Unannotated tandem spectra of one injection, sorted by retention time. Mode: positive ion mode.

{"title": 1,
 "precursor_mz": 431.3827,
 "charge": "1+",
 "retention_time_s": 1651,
 "peak_list": [[107.1256,39],[111.0630,25],[147.1775,34],[191.2058,100],[227.2474,61],[245.3051,99],[321.1193,21],[343.2026,32],[375.3029,22],[384.8056,18]]}

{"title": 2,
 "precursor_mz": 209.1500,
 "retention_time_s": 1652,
 "peak_list": [[81.1136,11],[95.1232,15],[107.1304,7],[109.1260,7],[125.0930,7],[149.1211,20],[153.1722,8],[163.1980,27],[173.2130,100],[192.2160,16]]}

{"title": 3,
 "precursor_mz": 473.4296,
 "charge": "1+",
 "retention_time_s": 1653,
 "peak_list": [[244.2807,17],[347.4231,6],[410.4763,6],[413.4834,9],[416.4537,7],[417.4067,93],[445.5272,7],[454.5173,11],[455.5531,100],[456.4858,34]]}

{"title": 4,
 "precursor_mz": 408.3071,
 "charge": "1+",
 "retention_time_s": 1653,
 "peak_list": [[221.2812,85],[222.2465,21],[249.2965,29],[250.2940,100],[251.1920,7],[266.2929,78],[267.2118,8],[352.4060,4],[363.3768,12],[406.4548,24]]}

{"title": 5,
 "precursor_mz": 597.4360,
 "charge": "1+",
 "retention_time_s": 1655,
 "peak_list": [[509.7463,4],[523.6837,3],[537.6254,4],[539.6286,4],[541.6172,9],[565.6799,4],[578.8035,5],[579.7653,24],[580.6409,100],[581.5533,3]]}

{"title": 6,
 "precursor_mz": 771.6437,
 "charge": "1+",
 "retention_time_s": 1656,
 "peak_list": [[631.8540,13],[659.7347,28],[660.7565,44],[671.5221,74],[726.7936,9],[727.7323,100],[737.5537,15],[740.8224,11],[754.8737,39],[755.8413,11]]}

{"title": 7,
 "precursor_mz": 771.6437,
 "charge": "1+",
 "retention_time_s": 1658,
 "peak_list": [[500.6816,35],[547.6544,55],[589.8977,32],[612.8975,48],[643.6265,33],[659.7644,100],[689.9412,42],[739.5275,34],[753.5662,98],[754.9087,61]]}

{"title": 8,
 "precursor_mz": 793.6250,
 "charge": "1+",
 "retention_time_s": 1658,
 "peak_list": [[580.6676,18],[581.7433,31],[608.9200,19],[661.9253,13],[681.8711,14],[705.8671,13],[733.7834,22],[735.8271,30],[775.9510,100],[785.0284,13]]}

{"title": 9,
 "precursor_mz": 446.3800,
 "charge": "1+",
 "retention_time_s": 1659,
 "peak_list": [[278.3253,4],[303.3360,10],[335.7001,4],[342.2665,7],[373.3951,12],[389.3785,5],[390.3570,21],[416.8399,5],[429.4594,50],[430.3163,100]]}

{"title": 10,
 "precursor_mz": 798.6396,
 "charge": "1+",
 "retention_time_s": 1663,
 "peak_list": [[444.3311,16],[686.8220,45],[738.8312,28],[739.8258,40],[740.7556,24],[743.1093,16],[764.8700,17],[767.1466,15],[780.8561,100],[781.8544,68]]}

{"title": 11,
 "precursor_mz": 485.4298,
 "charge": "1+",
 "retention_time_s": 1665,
 "peak_list": [[100.1281,34],[173.1996,14],[244.2302,40],[363.4096,9],[421.3019,8],[429.4443,27],[449.5239,12],[466.7414,23],[467.5564,100],[468.5609,19]]}

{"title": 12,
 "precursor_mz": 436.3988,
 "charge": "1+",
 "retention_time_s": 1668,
 "peak_list": [[313.3388,14],[314.3452,18],[380.3697,3],[391.4394,100],[392.3263,4],[418.5094,29]]}

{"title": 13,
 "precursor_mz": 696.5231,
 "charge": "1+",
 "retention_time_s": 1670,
 "peak_list": [[171.2084,43],[227.2740,100],[303.3520,3],[359.3744,3],[581.6866,3],[636.6467,3],[638.6562,3],[677.6701,3],[678.7408,8],[679.6846,9]]}

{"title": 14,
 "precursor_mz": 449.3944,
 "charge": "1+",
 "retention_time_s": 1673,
 "peak_list": [[225.2094,10],[336.6934,6],[337.3863,100],[338.1369,7],[389.4477,7],[391.4701,15],[393.3970,12],[413.4956,8],[432.4336,6],[433.2436,4]]}

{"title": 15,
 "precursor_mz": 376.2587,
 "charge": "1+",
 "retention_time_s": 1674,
 "peak_list": [[204.2559,32],[221.2395,97],[222.2420,57],[229.2380,70],[231.2918,41],[236.2907,58],[302.3525,100],[316.1210,31],[320.3722,94],[348.4149,50]]}

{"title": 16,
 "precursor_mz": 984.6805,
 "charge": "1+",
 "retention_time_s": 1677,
 "peak_list": [[199.2091,22],[227.2282,100],[227.8289,9],[331.3285,5],[359.4336,5],[487.4695,5],[531.5059,4],[872.9930,4],[967.0161,7],[967.9332,44]]}

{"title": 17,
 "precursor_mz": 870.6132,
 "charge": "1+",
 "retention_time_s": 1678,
 "peak_list": [[311.3882,46],[685.7921,2],[853.2393,11],[853.8496,100]]}

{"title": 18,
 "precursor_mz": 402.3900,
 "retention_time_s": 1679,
 "peak_list": [[291.1863,4],[347.2597,100],[348.1046,3],[384.4721,39],[385.4512,17]]}

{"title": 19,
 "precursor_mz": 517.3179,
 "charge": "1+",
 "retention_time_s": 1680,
 "peak_list": [[391.4038,19],[443.4529,13],[459.6717,12],[460.5092,6],[461.4426,28],[471.6594,7],[481.6739,8],[498.6884,32],[499.6019,100],[500.5944,8]]}

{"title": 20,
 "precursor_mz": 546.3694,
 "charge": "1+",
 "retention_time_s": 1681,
 "peak_list": [[434.4872,19],[459.5193,51],[472.6924,12],[486.5416,12],[489.6879,51],[490.5353,17],[501.6528,17],[527.6447,56],[528.6493,100],[529.5435,83]]}

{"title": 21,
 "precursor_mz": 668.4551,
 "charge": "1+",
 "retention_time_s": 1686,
 "peak_list": [[138.1114,13],[210.2499,100],[594.6702,7],[595.6775,3],[601.6374,2],[610.6955,2],[649.8424,4],[650.7034,7],[651.6509,3]]}

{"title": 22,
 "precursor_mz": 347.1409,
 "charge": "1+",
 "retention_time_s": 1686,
 "peak_list": [[123.1311,4],[165.1828,5],[179.1226,2],[189.1720,3],[206.2218,6],[221.2598,2],[253.1760,3],[291.1979,100],[329.3969,23]]}

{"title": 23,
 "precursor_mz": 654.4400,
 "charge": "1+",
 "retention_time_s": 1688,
 "peak_list": [[195.1359,9],[196.2189,100],[196.9859,5],[582.7148,5],[594.6616,4],[595.6475,5],[596.6905,5],[635.7976,4],[636.7441,16],[637.5894,18]]}

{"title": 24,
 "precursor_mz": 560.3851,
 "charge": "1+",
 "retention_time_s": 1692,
 "peak_list": [[419.5107,87],[459.4437,16],[460.5270,17],[461.3691,13],[502.5982,21],[504.5588,15],[515.5953,17],[541.6747,46],[542.6172,100],[543.5827,33]]}

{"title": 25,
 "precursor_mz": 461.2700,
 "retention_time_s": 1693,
 "peak_list": [[403.4638,14],[404.4399,88],[405.4026,100],[406.2828,5]]}

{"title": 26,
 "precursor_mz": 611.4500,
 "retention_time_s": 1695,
 "peak_list": [[199.1322,15],[213.1477,18],[221.0838,20],[239.0939,14],[299.0610,14],[300.0611,13],[309.2777,44],[355.0685,71],[356.0692,100],[416.0359,14]]}

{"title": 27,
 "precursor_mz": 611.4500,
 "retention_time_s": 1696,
 "peak_list": [[355.2320,20],[356.1915,26],[553.6628,7],[571.2278,3],[579.7280,4],[587.0272,5],[592.6901,3],[593.7050,11],[594.6317,100],[595.5436,7]]}

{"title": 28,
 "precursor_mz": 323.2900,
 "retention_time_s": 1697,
 "peak_list": [[123.1649,13],[151.1769,8],[169.1570,6],[179.2200,10],[183.2342,6],[211.2654,8],[225.2825,8],[253.3123,16],[267.3265,17],[305.3733,100]]}

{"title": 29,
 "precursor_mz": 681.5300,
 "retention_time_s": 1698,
 "peak_list": [[97.1013,5],[133.0855,36],[140.1433,7],[177.1113,16],[184.0725,8],[255.1193,4],[313.1605,5],[510.3675,27],[594.4243,100],[681.5288,31]]}

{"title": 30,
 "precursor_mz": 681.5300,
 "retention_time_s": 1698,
 "peak_list": [[547.2756,3],[594.6402,100],[595.4764,3],[621.7365,5],[623.8151,5],[649.7406,3],[663.1081,5],[663.7895,10],[664.8578,2],[673.3232,23]]}

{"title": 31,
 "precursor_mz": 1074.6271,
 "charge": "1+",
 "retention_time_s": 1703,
 "peak_list": [[549.6172,18],[833.7341,100],[962.1079,28],[963.3218,27],[989.9580,34],[1027.3267,10],[1043.1379,11],[1057.2141,39],[1058.0328,15],[1059.0321,9]]}

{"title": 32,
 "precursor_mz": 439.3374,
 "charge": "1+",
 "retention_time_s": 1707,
 "peak_list": [[197.2088,5],[313.3803,5],[337.3237,6],[365.4076,12],[379.3879,10],[381.4380,7],[383.3793,33],[421.4818,100],[422.4440,12],[424.5146,7]]}

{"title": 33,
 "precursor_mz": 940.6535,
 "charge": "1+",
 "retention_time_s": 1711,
 "peak_list": [[199.2138,50],[227.2251,100],[227.9395,11],[331.3190,4],[340.1225,4],[459.4694,4],[531.5603,4],[566.2983,41],[922.7379,6],[923.8243,38]]}

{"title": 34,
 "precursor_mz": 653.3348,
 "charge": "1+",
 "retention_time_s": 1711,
 "peak_list": [[171.1375,12],[172.1410,1],[199.1686,3],[227.2000,12],[228.2034,2],[311.1404,1],[367.2027,3],[447.1684,2],[597.2725,11],[653.3352,100]]}

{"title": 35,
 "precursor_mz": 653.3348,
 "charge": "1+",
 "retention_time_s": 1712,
 "peak_list": [[171.1364,21],[227.2307,41],[228.2113,7],[447.3190,8],[582.0750,8],[594.5928,24],[595.6816,9],[597.4385,100],[634.7932,6],[635.6182,11]]}

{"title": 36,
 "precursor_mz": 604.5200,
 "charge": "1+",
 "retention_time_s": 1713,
 "peak_list": [[225.1454,7],[337.2705,11],[379.2683,12],[380.2749,12],[431.3849,2],[449.3952,23],[450.3978,5],[491.3929,17],[492.4001,33],[604.5254,100]]}

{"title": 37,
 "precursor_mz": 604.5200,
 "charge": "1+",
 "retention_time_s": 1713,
 "peak_list": [[337.3910,4],[490.5589,3],[491.5956,67],[492.5628,100],[493.4558,3],[586.6606,8],[587.6501,3],[588.7372,3]]}

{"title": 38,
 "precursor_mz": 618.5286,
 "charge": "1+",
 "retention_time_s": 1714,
 "peak_list": [[156.1378,8],[351.2726,14],[352.2769,17],[463.3975,31],[464.4021,78],[465.4083,34],[490.4161,6],[506.4041,31],[507.4074,69],[618.5304,100]]}

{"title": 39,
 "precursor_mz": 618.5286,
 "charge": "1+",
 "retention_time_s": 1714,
 "peak_list": [[490.7296,3],[506.6162,100],[508.7723,2],[545.6643,2],[546.7593,3],[547.6615,3],[559.6550,4],[561.6974,3],[601.6413,11]]}

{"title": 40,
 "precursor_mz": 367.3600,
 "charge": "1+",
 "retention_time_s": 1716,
 "peak_list": [[109.1143,11],[125.1296,8],[137.1318,8],[151.1974,14],[165.2087,15],[193.2160,8],[207.1901,8],[307.3736,10],[311.2864,7],[349.3919,100]]}

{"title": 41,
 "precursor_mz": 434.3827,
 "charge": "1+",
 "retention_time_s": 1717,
 "peak_list": [[109.1408,9],[321.2229,10],[324.2845,6],[349.4337,7],[374.3664,11],[392.4706,7],[402.4811,8],[406.6588,9],[417.4898,100],[418.3622,6]]}

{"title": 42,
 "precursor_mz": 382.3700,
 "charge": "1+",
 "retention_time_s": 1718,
 "peak_list": [[95.1156,8],[137.1706,19],[138.1850,6],[151.1919,8],[298.3569,6],[325.3703,83],[326.3602,90],[338.3533,7],[355.2417,69],[365.4352,100]]}

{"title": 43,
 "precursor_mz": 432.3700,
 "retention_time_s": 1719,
 "peak_list": [[246.2759,3],[321.1421,3],[323.1010,3],[344.1879,3],[376.4188,3],[387.4611,3],[413.4922,2],[415.4623,100],[416.2633,3]]}

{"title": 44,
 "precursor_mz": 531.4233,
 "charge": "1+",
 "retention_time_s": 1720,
 "peak_list": [[140.1066,25],[265.1765,12],[377.3013,10],[404.2758,11],[419.2991,100],[531.4245,53]]}

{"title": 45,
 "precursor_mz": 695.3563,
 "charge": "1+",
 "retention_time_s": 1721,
 "peak_list": [[102.1274,100],[481.2480,13],[499.2590,17],[537.3104,24],[555.3214,31],[583.3159,9],[593.3723,17],[595.4294,3],[611.3837,16],[639.3784,21]]}

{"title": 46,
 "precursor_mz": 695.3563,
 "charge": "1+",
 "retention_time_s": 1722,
 "peak_list": [[537.4767,26],[593.5428,84],[594.6163,21],[595.6392,16],[621.6934,7],[635.7276,7],[637.6323,7],[639.5201,100],[640.1503,7],[677.6465,46]]}

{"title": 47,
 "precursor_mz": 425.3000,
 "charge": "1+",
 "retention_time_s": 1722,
 "peak_list": [[135.0801,1],[140.1429,30],[141.1463,14],[149.0590,1],[177.1267,3],[217.1575,2],[341.2461,6],[369.2418,6],[397.3094,2],[425.3034,100]]}

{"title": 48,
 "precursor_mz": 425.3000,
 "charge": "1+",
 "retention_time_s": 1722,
 "peak_list": [[149.0989,3],[219.2534,7],[255.2600,3],[313.3856,5],[349.6594,3],[369.3950,100],[370.1580,7],[397.4670,22],[408.4789,5]]}

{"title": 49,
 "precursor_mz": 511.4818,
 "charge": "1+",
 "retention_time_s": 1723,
 "peak_list": [[385.4061,62],[389.3467,29],[426.4796,32],[427.4876,100],[451.5052,36],[453.4937,71],[455.2971,94],[475.6839,30],[479.5249,39],[502.9523,33]]}

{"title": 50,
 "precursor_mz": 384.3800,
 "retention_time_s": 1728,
 "peak_list": [[123.1491,14],[165.2060,10],[175.2175,19],[209.2341,7],[258.2766,9],[324.3881,43],[326.3974,20],[328.3220,48],[337.2988,37],[367.4189,100]]}

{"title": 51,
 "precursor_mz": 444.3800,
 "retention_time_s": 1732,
 "peak_list": [[109.1006,7],[212.2370,7],[296.3287,8],[300.3245,14],[370.3668,10],[384.3824,8],[387.2065,19],[388.2101,100],[398.3970,8],[426.4305,14]]}

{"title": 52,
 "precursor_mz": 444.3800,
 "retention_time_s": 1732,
 "peak_list": [[223.2746,5],[328.4060,5],[384.4696,15],[386.4513,14],[387.3194,23],[388.3484,100],[398.6756,8],[425.5165,6],[426.5171,89],[427.4225,27]]}

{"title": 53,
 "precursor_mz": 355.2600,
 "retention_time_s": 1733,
 "peak_list": [[103.1387,3],[253.2934,11],[269.2886,14],[271.3158,13],[273.2645,6],[281.2993,7],[299.3159,100],[300.2105,4],[313.3804,4],[337.4068,34]]}

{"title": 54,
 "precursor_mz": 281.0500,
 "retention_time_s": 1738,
 "peak_list": [[123.1389,17],[179.1873,14],[181.2175,33],[182.1799,14],[206.2650,12],[207.1748,23],[223.2668,9],[245.2963,25],[263.3023,100],[264.3278,21]]}

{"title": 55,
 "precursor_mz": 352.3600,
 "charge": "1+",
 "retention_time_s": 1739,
 "peak_list": [[123.0501,20],[137.1548,25],[139.1618,26],[142.0887,53],[241.1172,38],[269.3015,31],[283.0523,49],[297.0591,39],[333.6733,100]]}

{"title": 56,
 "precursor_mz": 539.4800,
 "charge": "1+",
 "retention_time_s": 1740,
 "peak_list": [[476.5603,14],[479.5822,21],[481.4663,15],[483.4321,14],[493.6623,13],[494.5471,18],[506.3362,19],[520.6145,20],[521.5609,88],[522.4313,100]]}

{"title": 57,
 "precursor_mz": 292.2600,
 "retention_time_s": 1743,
 "peak_list": [[95.0853,1],[109.1011,1],[123.1167,1],[140.1431,1],[193.1685,1],[209.1259,1],[235.2153,1],[260.2362,1],[274.2547,1],[292.2604,100]]}

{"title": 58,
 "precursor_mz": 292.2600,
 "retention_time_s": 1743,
 "peak_list": [[138.1427,33],[151.1919,21],[180.8667,12],[192.0660,14],[194.1906,33],[207.0915,58],[209.2130,18],[222.2491,24],[275.2646,100]]}

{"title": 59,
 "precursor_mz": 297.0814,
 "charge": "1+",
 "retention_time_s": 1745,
 "peak_list": [[97.0600,7],[138.1585,4],[157.1599,4],[199.1830,5],[214.2000,4],[221.2627,4],[253.3159,6],[255.2923,6],[279.3418,100],[281.1638,34]]}

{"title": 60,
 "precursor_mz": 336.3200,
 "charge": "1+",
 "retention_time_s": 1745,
 "peak_list": [[139.1761,40],[208.2579,100],[224.2853,42],[226.2416,36],[251.2971,39],[279.7005,49],[320.3524,76]]}

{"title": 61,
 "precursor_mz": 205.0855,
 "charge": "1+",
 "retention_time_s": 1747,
 "peak_list": [[111.0767,6],[121.1454,23],[135.1084,98],[135.8802,11],[147.1332,6],[149.1136,100],[163.1739,41],[164.1177,6],[187.1986,30],[188.2207,11]]}

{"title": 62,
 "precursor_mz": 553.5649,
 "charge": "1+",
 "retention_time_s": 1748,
 "peak_list": [[479.4946,21],[493.5597,19],[495.5302,20],[496.9017,20],[497.7794,39],[508.6059,9],[521.6076,16],[534.7260,17],[535.6375,100],[536.6465,25]]}

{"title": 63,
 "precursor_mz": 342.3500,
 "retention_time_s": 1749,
 "peak_list": [[95.1149,25],[125.1606,7],[229.2861,7],[269.3234,10],[281.3341,10],[284.3455,10],[285.6847,10],[301.0612,11],[307.3777,11],[325.3827,100]]}

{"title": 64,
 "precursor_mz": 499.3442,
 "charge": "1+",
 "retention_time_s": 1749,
 "peak_list": [[425.4799,7],[440.7205,17],[441.5375,100],[443.4292,76],[454.5516,19],[457.7505,7],[463.6830,7],[480.6532,37],[481.5587,81],[482.5207,10]]}

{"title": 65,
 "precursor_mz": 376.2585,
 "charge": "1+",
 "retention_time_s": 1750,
 "peak_list": [[207.2422,10],[236.2844,41],[250.2255,79],[250.9474,10],[293.3265,29],[302.3471,17],[303.3546,14],[357.4025,27],[358.3801,100],[359.3469,25]]}

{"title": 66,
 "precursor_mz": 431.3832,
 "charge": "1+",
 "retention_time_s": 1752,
 "peak_list": [[163.1508,11],[173.1456,18],[181.1948,8],[191.2473,7],[198.2343,12],[209.2267,10],[227.2185,16],[228.2533,50],[244.1769,100],[413.4836,16]]}

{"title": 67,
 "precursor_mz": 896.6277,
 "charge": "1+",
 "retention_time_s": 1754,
 "peak_list": [[199.1808,61],[199.8118,7],[227.2399,100],[227.8523,10],[359.4221,2],[459.4437,5],[487.4551,5],[531.5515,2],[878.9810,6],[879.8599,32]]}

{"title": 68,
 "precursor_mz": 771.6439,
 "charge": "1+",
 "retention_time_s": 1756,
 "peak_list": [[386.1268,16],[659.7690,42],[697.4767,15],[711.7988,26],[713.7701,28],[716.0850,23],[726.7769,20],[735.6989,17],[753.8710,100],[754.7502,22]]}

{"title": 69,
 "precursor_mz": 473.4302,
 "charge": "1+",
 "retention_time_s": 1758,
 "peak_list": [[228.2819,5],[244.0854,5],[347.2968,5],[351.3538,5],[361.4211,5],[417.4006,100],[418.3673,8],[437.5179,5],[455.5451,66],[456.5421,16]]}

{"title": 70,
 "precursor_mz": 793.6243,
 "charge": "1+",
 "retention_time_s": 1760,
 "peak_list": [[285.1740,35],[533.6693,40],[607.7725,39],[609.5306,33],[733.7977,85],[757.7229,40],[761.6979,49],[772.9987,68],[775.9434,100],[776.7429,68]]}

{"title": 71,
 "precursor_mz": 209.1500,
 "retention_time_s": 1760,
 "peak_list": [[109.1363,3],[125.1263,6],[135.1001,2],[149.1651,16],[153.1657,3],[173.1873,51],[173.8367,10],[191.2281,100],[192.2025,14]]}

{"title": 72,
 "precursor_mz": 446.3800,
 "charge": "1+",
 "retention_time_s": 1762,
 "peak_list": [[319.3678,6],[344.3415,4],[373.3987,25],[383.6506,8],[400.6788,7],[401.7163,7],[410.7157,7],[418.8087,4],[429.4962,27],[430.2614,100]]}

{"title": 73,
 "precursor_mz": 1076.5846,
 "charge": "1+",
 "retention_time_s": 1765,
 "peak_list": [[341.3642,10],[609.5719,8],[625.6301,15],[741.6428,14],[759.6023,26],[775.7504,7],[909.7756,26],[1003.7625,8],[1041.8380,24],[1059.8319,100]]}

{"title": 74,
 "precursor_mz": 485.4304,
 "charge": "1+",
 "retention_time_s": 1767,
 "peak_list": [[185.1703,9],[244.2888,16],[327.3821,12],[429.4586,96],[439.7375,16],[440.6779,16],[449.5204,9],[466.6987,37],[467.5402,100],[468.5099,31]]}

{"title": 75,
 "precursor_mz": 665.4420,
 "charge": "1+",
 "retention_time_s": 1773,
 "peak_list": [[184.0727,37],[497.2706,24],[533.4514,25],[534.4474,19],[535.4445,17],[553.3320,25],[591.4974,20],[605.5120,54],[646.5711,54],[647.5745,100]]}

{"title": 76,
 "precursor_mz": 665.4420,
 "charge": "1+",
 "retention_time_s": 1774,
 "peak_list": [[533.6477,6],[591.7147,8],[604.7122,12],[605.7350,25],[607.6573,10],[608.5706,12],[609.6227,32],[646.8239,100],[647.8002,78],[648.7446,7]]}

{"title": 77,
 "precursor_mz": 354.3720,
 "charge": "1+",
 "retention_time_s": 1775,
 "peak_list": [[103.1187,100],[109.1155,11],[123.1255,8],[124.1578,4],[137.0570,8],[175.1532,52],[267.2274,7],[308.7439,6],[322.3919,5],[337.3951,55]]}

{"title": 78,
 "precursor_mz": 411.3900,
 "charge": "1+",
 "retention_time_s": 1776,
 "peak_list": [[123.1585,26],[138.1689,49],[151.1798,19],[156.1768,100],[169.2144,27],[257.2312,23],[289.3213,27],[322.3905,22],[323.3960,22],[355.4172,66]]}

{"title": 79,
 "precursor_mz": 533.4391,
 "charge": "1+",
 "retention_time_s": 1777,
 "peak_list": [[294.2680,5],[309.2933,30],[420.5164,5],[421.4667,100],[422.4357,2],[473.5694,2],[475.5451,3],[477.5095,3],[514.9766,2],[516.5842,4]]}

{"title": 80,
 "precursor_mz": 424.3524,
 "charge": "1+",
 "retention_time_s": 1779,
 "peak_list": [[237.2007,23],[310.3688,23],[366.1831,26],[368.4114,100],[388.4549,22],[395.4819,18]]}

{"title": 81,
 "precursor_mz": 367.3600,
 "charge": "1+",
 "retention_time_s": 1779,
 "peak_list": [[109.1379,10],[123.1599,17],[151.1801,16],[165.1955,12],[212.2179,14],[226.2673,18],[241.2894,16],[254.3216,19],[310.3451,11],[349.3978,100]]}

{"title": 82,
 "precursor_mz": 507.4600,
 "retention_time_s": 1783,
 "peak_list": [[127.0780,6],[240.2731,16],[282.3466,100],[283.3445,41],[377.4618,6],[447.4590,7],[450.6698,5],[451.5312,8],[475.7177,5]]}

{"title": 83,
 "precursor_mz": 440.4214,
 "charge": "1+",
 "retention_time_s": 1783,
 "peak_list": [[377.4248,7],[380.4513,11],[381.4301,7],[383.3005,11],[384.3044,41],[392.4467,16],[404.4788,14],[421.4869,14],[422.5126,100],[423.4423,74]]}

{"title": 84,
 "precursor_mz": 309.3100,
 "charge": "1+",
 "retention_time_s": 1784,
 "peak_list": [[83.0825,51],[97.1287,73],[109.1218,100],[125.1259,31],[139.1401,16],[151.1715,55],[181.1434,20],[221.2746,20],[225.2766,32],[253.2832,19]]}

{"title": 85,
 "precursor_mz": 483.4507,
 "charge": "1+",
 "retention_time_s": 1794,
 "peak_list": [[255.1404,22],[409.4906,9],[423.4258,11],[427.2373,92],[428.1433,12],[437.6520,17],[447.5242,10],[451.4736,11],[464.5543,27],[465.5441,100]]}

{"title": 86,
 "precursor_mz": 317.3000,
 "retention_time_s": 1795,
 "peak_list": [[75.1012,26],[93.0441,81],[107.0087,17],[135.1655,17],[149.1709,18],[189.2266,6],[191.1855,39],[205.1582,15],[231.2308,7],[299.3739,100]]}

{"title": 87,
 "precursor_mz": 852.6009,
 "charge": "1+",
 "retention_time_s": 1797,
 "peak_list": [[199.1975,62],[227.2500,100],[459.4264,5],[460.5558,3],[487.5378,4],[503.4305,3],[531.5756,2],[835.0977,9],[835.8098,27]]}

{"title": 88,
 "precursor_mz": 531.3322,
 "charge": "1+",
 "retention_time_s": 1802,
 "peak_list": [[309.1604,18],[377.3008,5],[401.1863,3],[418.2914,10],[419.1970,8],[419.2947,3],[441.2544,10],[443.2332,6],[446.3590,11],[475.2593,100]]}

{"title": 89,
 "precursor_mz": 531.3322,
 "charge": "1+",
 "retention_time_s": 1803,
 "peak_list": [[418.4467,5],[419.4497,2],[441.4163,4],[446.5360,11],[475.4266,100],[476.0649,8],[513.6085,6]]}

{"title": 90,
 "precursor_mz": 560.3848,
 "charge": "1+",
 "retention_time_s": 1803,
 "peak_list": [[473.4389,52],[497.5175,16],[502.5807,16],[503.6151,23],[504.5331,14],[515.5929,20],[528.6796,13],[541.6437,59],[542.6234,100],[543.5780,46]]}

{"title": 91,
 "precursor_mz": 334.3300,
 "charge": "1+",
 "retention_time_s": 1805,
 "peak_list": [[109.1130,14],[123.1423,25],[149.1350,11],[166.1725,25],[226.1813,19],[236.2602,31],[278.3307,73],[292.3103,11],[299.3714,100],[318.3654,12]]}

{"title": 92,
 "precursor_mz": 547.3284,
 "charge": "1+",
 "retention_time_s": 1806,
 "peak_list": [[292.3257,11],[473.5319,11],[487.5724,27],[490.5905,15],[491.4644,19],[502.5869,9],[515.5775,10],[528.6069,34],[529.6171,100],[530.5580,15]]}

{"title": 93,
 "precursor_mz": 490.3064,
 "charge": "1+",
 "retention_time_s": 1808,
 "peak_list": [[377.4319,5],[378.4608,4],[393.4167,7],[416.4042,7],[427.3864,10],[432.5308,3],[434.3817,13],[455.5042,4],[472.4530,100],[473.4605,14]]}

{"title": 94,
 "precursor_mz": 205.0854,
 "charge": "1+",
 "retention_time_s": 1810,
 "peak_list": [[79.0783,3],[122.9581,10],[135.0930,100],[145.9523,3],[161.9760,2],[163.1478,52],[200.1828,4]]}

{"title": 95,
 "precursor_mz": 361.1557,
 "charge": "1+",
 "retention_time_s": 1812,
 "peak_list": [[101.0313,3],[115.0402,4],[119.1182,9],[263.1969,9],[305.2516,100],[306.0306,5],[307.2602,12],[319.2978,10]]}

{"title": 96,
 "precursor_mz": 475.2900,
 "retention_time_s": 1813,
 "peak_list": [[158.8338,5],[273.7530,5],[289.3508,5],[362.1580,19],[363.1609,25],[397.4284,5],[417.3654,10],[418.2207,33],[419.2234,100],[475.2928,17]]}

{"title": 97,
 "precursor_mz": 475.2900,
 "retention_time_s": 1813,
 "peak_list": [[417.3984,17],[418.3929,100],[419.3654,64],[457.5443,3]]}

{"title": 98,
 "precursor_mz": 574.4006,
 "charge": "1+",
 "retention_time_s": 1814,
 "peak_list": [[461.5416,22],[473.3938,60],[474.4858,73],[475.5068,35],[515.5602,30],[517.5481,28],[518.5043,28],[555.6735,57],[556.6453,100],[557.7066,33]]}

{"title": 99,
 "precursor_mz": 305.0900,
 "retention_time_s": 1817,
 "peak_list": [[125.1409,2],[137.1807,5],[193.2288,5],[221.2723,6],[231.2565,2],[235.2857,3],[251.1603,52],[263.1524,100],[263.9160,7]]}

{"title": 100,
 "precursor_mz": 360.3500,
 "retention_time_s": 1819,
 "peak_list": [[115.0750,9],[191.1062,42],[192.1098,15],[263.0459,33],[304.0842,4],[305.0927,100],[307.1074,9],[316.2643,5],[319.1090,9],[342.2767,7]]}

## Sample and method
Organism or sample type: Homo sapiens
MS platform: LTQ Orbitrap Velos
Material: primary human airway epithelial cells
Method: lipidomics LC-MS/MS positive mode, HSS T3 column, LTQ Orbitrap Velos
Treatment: icMERS-CoV infection
Time: 24 h
Project: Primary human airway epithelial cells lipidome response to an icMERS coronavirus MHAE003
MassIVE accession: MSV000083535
